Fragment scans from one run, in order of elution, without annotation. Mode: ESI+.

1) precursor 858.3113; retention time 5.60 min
100.1133 7
209.0802 4
353.0331 5
353.0503 5
354.0605 5
534.9561 10
534.9758 15
596.9814 6
597.0021 8
673.0804 21
685.0534 38
751.0901 12
763.0957 5
797.1247 21
798.1393 30
798.1635 18
827.9975 4
858.3074 100

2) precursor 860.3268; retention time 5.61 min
100.1157 28
102.1288 22
413.2658 53
524.9574 14
535.9555 23
536.9672 88
537.0120 14
596.9924 15
598.9976 19
675.0659 79
686.0690 34
687.0292 12
687.0511 100
753.1174 21
800.1345 58
800.1618 41
825.2058 17
829.0334 17

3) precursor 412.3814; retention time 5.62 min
114.0906 1
156.1375 21
297.2845 12
412.3802 100

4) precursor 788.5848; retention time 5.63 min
184.0727 18
233.0978 6
355.0691 6
371.1049 3
503.1110 2
730.5357 100
754.5360 2

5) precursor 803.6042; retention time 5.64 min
184.0724 37
219.1736 100
220.1774 70
221.1806 23
413.2668 19
598.4995 6
619.4701 6
620.4721 39
744.4627 43
785.6180 4
786.5336 29
800.9376 4

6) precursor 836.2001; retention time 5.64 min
223.0621 5
281.0507 8
341.0188 5
355.0690 23
371.0986 8
415.0348 8
429.0845 9
431.0684 5
445.1052 5
445.1193 6
474.9978 10
489.0441 6
505.0872 6
563.0714 17
579.1143 6
785.1114 5
801.1641 22
836.1960 100

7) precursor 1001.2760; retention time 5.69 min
219.1738 9
281.0496 3
341.0258 5
342.0263 3
355.0701 16
356.0701 9
371.0995 18
372.1040 15
429.0951 7
430.0858 7
445.1173 17
446.1223 13
519.1326 3
521.1301 2
522.1193 2
595.1519 4
756.5561 3
1001.2715 100

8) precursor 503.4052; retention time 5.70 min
83.0871 11
113.0732 13
425.3324 25
431.3576 100

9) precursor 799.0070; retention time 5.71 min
149.0238 51
167.0318 21
184.0723 75
184.0872 11
261.1581 26
391.2795 100
483.3552 12
483.3754 6
507.3596 24
507.3755 18
763.6006 44

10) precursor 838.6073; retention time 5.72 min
184.0729 18
565.0681 5
780.5558 100
780.5963 6
838.5949 34

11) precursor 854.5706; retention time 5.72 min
184.0724 14
219.1710 1
502.3208 1
573.4733 1
577.5153 23
600.2877 1
671.4890 1
735.4153 1
794.4918 2
795.4789 1
801.5521 1
836.6108 1
837.5428 3
851.7985 1
854.5651 100

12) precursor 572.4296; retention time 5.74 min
165.0889 16
165.1029 5
429.3695 34
447.3820 20
572.4274 100

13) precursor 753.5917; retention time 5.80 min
184.0734 35
185.0767 2
524.3063 4
525.3145 2
619.4720 4
620.4796 3
666.4797 8
667.4682 3
667.4952 4
703.5726 9
704.5779 11
704.5967 3
723.5637 4
725.5542 22
726.5674 13
743.4478 4
744.4678 2
753.5835 100

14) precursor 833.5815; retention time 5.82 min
172.0001 1
184.0711 14
185.0745 4
186.0739 4
222.0876 1
833.5759 100

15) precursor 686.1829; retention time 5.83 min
73.0495 2
184.0726 6
207.0312 3
223.0638 4
225.0374 3
266.9990 11
281.0501 17
285.0096 4
297.0874 7
341.0162 8
355.0730 87
359.0370 3
371.1028 66
373.0941 4
429.0882 18
445.1279 11
683.9950 2
686.1829 100

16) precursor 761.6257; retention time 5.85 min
184.0735 28
703.5764 100

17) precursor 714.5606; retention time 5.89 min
184.0732 34
199.0745 5
219.1740 12
255.1396 8
311.2000 3
502.5044 3
520.5142 2
542.4907 13
546.2615 3
573.4873 100
602.3242 15
658.4008 2
666.4887 14
703.5724 43
706.5330 4

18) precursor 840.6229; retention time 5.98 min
184.0730 14
782.5695 100
840.6223 27

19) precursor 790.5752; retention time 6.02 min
184.0731 30
369.3510 69
386.3776 3
404.3879 30
605.5369 2
627.5533 2
649.5111 5
732.5533 86
732.6073 4
751.5629 2
755.2339 6
763.4724 2
790.5697 100

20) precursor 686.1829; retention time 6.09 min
207.0331 2
223.0622 10
225.0417 2
266.9996 12
281.0514 19
285.0106 4
297.0832 7
299.0633 4
341.0214 3
355.0709 100
371.1021 88
373.0813 6
429.0881 9
686.1819 65

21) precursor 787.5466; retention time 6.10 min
184.0705 38
207.0267 6
249.0882 6
355.0587 4
355.0780 5
356.0676 15
415.3151 8
470.2219 11
478.3266 9
528.5150 9
604.4651 10
727.5739 54
728.4634 24
729.5818 17
736.2010 53
752.2191 42
752.2425 100
770.2363 15

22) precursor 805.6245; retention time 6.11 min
125.0003 1
146.9851 1
184.0736 32
429.3802 1
600.5035 1
622.4844 3
645.4744 1
746.4720 2
746.5048 2
782.5617 3
787.6165 1
803.0093 1
803.9854 1
805.6175 100

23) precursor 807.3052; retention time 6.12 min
125.0002 4
184.0737 100
185.0764 10
804.9774 3

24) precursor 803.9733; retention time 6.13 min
184.0734 48
185.0752 4
413.2744 2
782.5666 100
783.5735 81
784.5728 7

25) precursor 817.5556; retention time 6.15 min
184.0724 57
185.0769 9
355.0642 6
478.3265 6
758.5630 11
759.5764 100
769.4740 13
782.5687 16
783.5701 18
784.5734 9
784.6002 5
806.5396 12
806.5696 47
807.5659 36
808.5732 53
809.5734 21
809.5988 8
810.5939 22

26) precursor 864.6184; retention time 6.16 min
184.0730 11
806.5677 100
864.6201 15

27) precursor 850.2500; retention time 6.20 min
221.0837 3
223.0628 8
266.9987 9
281.0514 20
297.0828 8
299.0612 5
341.0183 23
355.0703 91
359.0277 5
371.1015 63
415.0361 4
429.0886 35
445.1200 38
503.1068 12
519.1375 7
577.1243 6
815.2129 29
850.2498 100

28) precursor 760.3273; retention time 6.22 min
86.0972 2
124.9994 5
184.0732 100
185.0760 27
186.0774 7

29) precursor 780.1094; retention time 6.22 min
184.0730 55
185.0766 7
758.5674 72
759.5705 100
760.5727 41

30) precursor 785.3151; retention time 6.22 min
124.9994 4
184.0726 100
185.0764 32
186.0769 14

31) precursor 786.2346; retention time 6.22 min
125.0008 5
184.0723 100
185.0758 41
186.0775 29
187.0817 3
502.3181 3
758.5580 3
759.5651 3
782.5650 3

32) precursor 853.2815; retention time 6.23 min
342.0179 21
343.0147 21
355.0685 84
356.0699 91
357.0667 88
358.0679 48
371.1004 55
372.1011 66
373.0986 57
374.0990 37
430.0892 28
431.0861 38
432.0864 25
445.1190 25
446.1200 38
447.1186 37
448.1174 33
818.2091 100

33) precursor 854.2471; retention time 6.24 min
281.0515 4
343.0145 5
355.0696 9
356.0688 9
357.0667 20
358.0697 7
359.0648 5
371.1007 7
372.1006 7
373.0987 13
374.0995 7
431.0840 7
446.1208 4
447.1164 9
448.1155 5
449.1133 4
819.2099 14
854.2438 100

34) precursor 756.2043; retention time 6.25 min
184.0735 100
185.0785 5

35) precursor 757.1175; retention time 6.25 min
124.9971 10
184.0733 100
185.0788 8

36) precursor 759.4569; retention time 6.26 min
86.0978 4
124.9999 9
184.0732 100
185.0758 34
496.3389 2
497.3410 2
757.1339 10

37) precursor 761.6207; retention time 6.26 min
125.0001 2
184.0735 100
185.0761 44
186.0776 31
187.0808 4
759.1313 4

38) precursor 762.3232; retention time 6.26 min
86.0963 2
124.9986 5
184.0723 100
185.0766 39
186.0764 31
187.0812 6
758.5658 4
760.1764 3

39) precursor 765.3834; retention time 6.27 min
579.5349 6
580.5350 12
623.5037 22
624.5062 100

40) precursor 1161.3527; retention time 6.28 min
184.0730 11
747.5923 2
758.5659 67
759.5677 6
780.0716 2
780.5544 6
781.5571 3
782.5663 100
783.5648 5
804.5547 3
806.5706 8

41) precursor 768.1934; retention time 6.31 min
184.0725 28
185.0752 3
579.5297 2
758.5646 72
759.5698 100
760.5712 48

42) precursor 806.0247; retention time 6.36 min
184.0724 59
185.0755 5
759.5607 2
784.5818 98
785.5858 100
786.5897 17

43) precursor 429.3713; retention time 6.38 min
91.0538 11
165.0891 100
205.1154 32
219.1395 16
222.7909 33
222.8983 66
227.1771 84

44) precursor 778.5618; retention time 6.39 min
147.0647 3
184.0720 100
355.0652 15
357.0633 10
373.0933 9
429.1021 2
623.4782 6
637.5240 9
743.1859 3

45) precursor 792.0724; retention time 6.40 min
124.9989 3
184.0726 100
185.0753 11
551.3286 4
606.5539 14
607.5528 3
650.5210 40
758.5695 17
782.5655 19
784.5843 22
789.0035 3

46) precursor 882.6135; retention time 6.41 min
282.0333 6
339.3183 7
502.3170 11
528.3275 6
528.3494 6
601.5057 6
601.5259 28
605.5491 100
626.3165 10
763.4601 18
763.4717 11
822.5425 93
865.5636 34

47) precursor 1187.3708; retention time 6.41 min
184.0739 7
746.5701 9
747.4803 3
747.5648 6
758.5720 6
759.5659 5
772.5869 21
782.5834 5
784.5872 100
785.5852 16
797.5961 4
806.5662 50
808.5847 16
808.6096 7
809.5825 9
809.6077 5
810.5906 4
1187.3651 30

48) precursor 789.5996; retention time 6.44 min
125.0027 1
184.0723 10
185.0757 4
186.0782 5
187.0770 1
187.0934 1
188.0836 1
649.5403 1
772.5980 1
784.6075 4
785.5678 1
785.5938 1
786.5889 2
787.1491 1
789.5977 100

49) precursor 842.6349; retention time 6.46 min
184.0738 12
784.5808 100
842.6277 17

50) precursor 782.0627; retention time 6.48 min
124.9975 4
184.0725 100
185.0751 3
625.5017 9
735.5844 10
753.5789 9
758.5475 2
759.5826 5
760.5526 6
760.5737 24
761.5810 3
761.6155 3
766.5720 2
772.5465 2
772.5939 12
773.5902 20
778.5954 5
779.1212 3

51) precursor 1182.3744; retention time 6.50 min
184.0724 14
758.5658 5
766.5543 5
766.5878 8
769.5485 5
772.5802 41
773.5833 6
784.5858 100
785.5893 35
786.5976 11
794.5507 5
796.5532 5
796.5900 29
806.5702 5
808.5800 24
809.5895 5
810.5975 9
1182.3577 82

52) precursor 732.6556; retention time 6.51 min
124.9995 3
184.0729 100
185.0758 19
714.5950 5
730.2558 3

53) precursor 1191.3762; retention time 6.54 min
184.0725 47
731.6030 38
742.5732 23
766.5635 77
766.5880 33
767.5704 52
768.5941 30
772.5754 75
772.6114 21
773.5868 19
784.5952 29
792.5852 23
796.5743 32
797.5890 59
808.5809 52
810.5912 100
832.5781 30
1191.3680 81

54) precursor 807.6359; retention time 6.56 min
184.0732 34
185.0753 1
624.5062 1
748.4908 1
748.5143 1
785.5764 1
786.5956 1
789.6320 2
804.9827 1
805.0515 1
807.6326 100

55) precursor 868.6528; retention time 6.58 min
184.0739 17
810.5965 100
868.6537 27

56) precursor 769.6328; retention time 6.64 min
184.0733 79
185.0760 12
760.5842 100
761.5876 73
767.1246 3

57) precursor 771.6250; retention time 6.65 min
125.0001 3
184.0730 100
185.0760 29
186.0770 18
577.5149 4
599.5120 4
723.4951 9
760.5809 58
761.5791 23
762.5938 21
763.5973 21
764.5986 10

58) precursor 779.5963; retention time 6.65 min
184.0732 25
355.0754 13
371.0923 13
372.0974 12
445.2684 17
478.3298 61
504.3467 100
577.5277 27
596.5414 13
638.4379 20
638.5186 15
651.4350 19
666.2797 14
720.5294 16
760.5681 23
760.5916 27
761.5869 26
762.6008 20

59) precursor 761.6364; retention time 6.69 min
86.0975 3
124.9998 8
184.0727 100
184.9615 2
185.0755 44
496.3367 3
497.3426 3
759.1431 15

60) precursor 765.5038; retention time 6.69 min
86.0975 3
124.9999 5
184.0729 85
184.0826 12
185.0745 32
185.0898 4
186.0767 46
187.0767 18
188.0888 14
579.5423 46
580.5362 100
761.5933 13

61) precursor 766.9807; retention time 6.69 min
86.0959 2
184.0728 73
313.2650 2
577.5203 4
581.5300 4
625.5148 100
764.1288 7

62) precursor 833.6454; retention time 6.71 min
146.9836 2
184.0719 58
650.5255 12
746.5891 5
760.5490 1
760.5742 13
760.6122 10
774.5032 8
774.5284 2
815.6346 13
831.9351 2
833.6442 100

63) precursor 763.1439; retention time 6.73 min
86.0976 2
124.9999 4
184.0737 100
185.0765 29
186.0778 11
760.1373 2

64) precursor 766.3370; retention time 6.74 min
184.0738 100
185.0793 8
223.0707 8
357.0657 16
358.0712 12
359.0653 27
373.0967 16
375.1002 15
577.5106 6
580.5170 6
580.5524 10
581.5435 18
583.5405 6
625.4890 8
625.5192 85
760.5842 13
761.5846 8
761.6082 12

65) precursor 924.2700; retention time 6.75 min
221.0841 3
223.0632 6
266.9992 7
281.0512 16
297.0818 6
299.0613 4
341.0179 23
355.0698 73
359.0276 6
371.1011 68
415.0358 4
429.0883 61
445.1196 43
503.1060 10
519.1373 9
651.1439 3
889.2300 32
924.2652 100

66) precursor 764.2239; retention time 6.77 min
184.0732 100
185.0778 38
186.0777 27
355.0715 11
356.0754 9
357.0652 19
358.0703 11
359.0587 10
371.1028 12
372.1004 15
373.0983 20
374.1014 15
375.0900 9
431.0953 11
433.0827 11
449.1187 9
579.5289 10
750.5412 9

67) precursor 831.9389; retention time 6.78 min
184.0727 43
185.0756 4
786.5963 3
810.5974 100
811.6021 94
812.6045 5

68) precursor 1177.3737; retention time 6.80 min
184.0739 19
733.6110 10
733.6323 8
734.5563 13
748.5706 12
749.6039 5
758.5607 33
760.5809 27
760.6000 15
761.5851 12
762.5848 5
782.6107 5
786.6060 100
787.5834 3
806.0944 21
810.6028 70
811.5848 21
1177.3662 23

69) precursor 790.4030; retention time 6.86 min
124.9999 5
184.0725 100
185.0754 40
186.0769 35
187.0816 7
774.6011 4
775.6005 6
786.5935 8
786.6174 3
787.6019 12
788.0672 3
788.5773 3

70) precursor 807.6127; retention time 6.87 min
184.0727 47
185.0753 2
786.5977 100
787.5998 72

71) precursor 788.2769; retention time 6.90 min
86.0973 2
124.9998 5
184.0732 100
185.0759 20
785.0713 3

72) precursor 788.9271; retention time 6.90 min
86.0975 2
124.9992 5
184.0727 100
185.0758 48
186.0773 21
786.0668 11

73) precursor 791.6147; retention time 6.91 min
86.0980 1
124.9986 1
184.0726 16
185.0768 9
186.0765 10
187.0814 1
188.0808 1
603.5357 1
604.5208 1
606.5413 1
606.5650 1
651.5314 1
786.5695 1
787.6069 1
788.5987 9
788.6303 2
791.6136 100

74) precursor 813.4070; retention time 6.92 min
124.9994 4
184.0729 100
185.0763 17
186.0771 7
502.3276 3
810.9996 4

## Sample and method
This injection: run type: pooled QC
Data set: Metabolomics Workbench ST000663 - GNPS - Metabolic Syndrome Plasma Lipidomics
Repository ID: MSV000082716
